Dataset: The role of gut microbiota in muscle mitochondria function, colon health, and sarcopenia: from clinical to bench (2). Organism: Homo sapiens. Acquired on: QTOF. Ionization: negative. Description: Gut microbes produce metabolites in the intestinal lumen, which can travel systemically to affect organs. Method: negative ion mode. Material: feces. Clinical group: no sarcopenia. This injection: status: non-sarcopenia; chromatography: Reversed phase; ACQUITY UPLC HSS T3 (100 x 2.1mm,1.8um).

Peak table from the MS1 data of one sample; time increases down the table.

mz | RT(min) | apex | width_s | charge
297.167 | 7.28 | 3.1e2 | 2 | -
143.991 | 7.28 | 2.9e2 | 3 | -
569.313 | 7.29 | 8.7e2 | 6 | 1
359.189 | 7.29 | 4.3e2 | 6 | -
300.141 | 7.29 | 3.4e2 | 3 | -
426.126 | 7.31 | 4.0e2 | 2 | -
457.186 | 7.31 | 3.8e2 | 3 | -
502.073 | 7.31 | 3.7e2 | 2 | -
462.102 | 7.32 | 1.4e3 | 3 | 1
498.078 | 7.32 | 1.3e3 | 3 | 1
395.194 | 7.32 | 1.1e3 | 3 | -
419.240 | 7.32 | 1.1e3 | 4 | -
485.198 | 7.32 | 9.4e2 | 3 | -
519.148 | 7.32 | 6.3e2 | 4 | -
451.229 | 7.32 | 5.8e2 | 3 | -
501.175 | 7.32 | 5.3e2 | 3 | -
115.041 | 7.32 | 4.1e2 | 4 | -
319.227 | 7.33 | 3.6e2 | 2 | -
498.200 | 7.33 | 3.0e2 | 2 | -
495.226 | 7.33 | 3.0e2 | 3 | -
215.119 | 7.34 | 4.2e2 | 5 | -
554.343 | 7.35 | 6.1e2 | 2 | -
513.218 | 7.36 | 8.2e2 | 3 | -
201.834 | 7.36 | 4.4e2 | 5 | -
576.213 | 7.37 | 5.8e2 | 3 | -
270.974 | 7.37 | 3.2e2 | 14 | -
349.213 | 7.38 | 3.4e2 | 2 | -
141.867 | 7.38 | 3.2e2 | 3 | -
210.949 | 7.39 | 1.0e3 | 12 | -
396.199 | 7.39 | 2.9e2 | 3 | -
465.320 | 7.40 | 1.0e3 | 5 | -
333.206 | 7.40 | 9.4e2 | 3 | -
222.952 | 7.41 | 1.2e3 | 154 | -
673.164 | 7.41 | 4.2e2 | 2 | -
316.134 | 7.42 | 4.2e2 | 16 | -
537.286 | 7.42 | 2.7e2 | 4 | -
539.234 | 7.42 | 6.5e2 | 7 | -
551.301 | 7.42 | 3.4e2 | 13 | -
499.305 | 7.43 | 1.2e3 | 3 | 1
650.865 | 7.44 | 2.6e2 | 5 | -
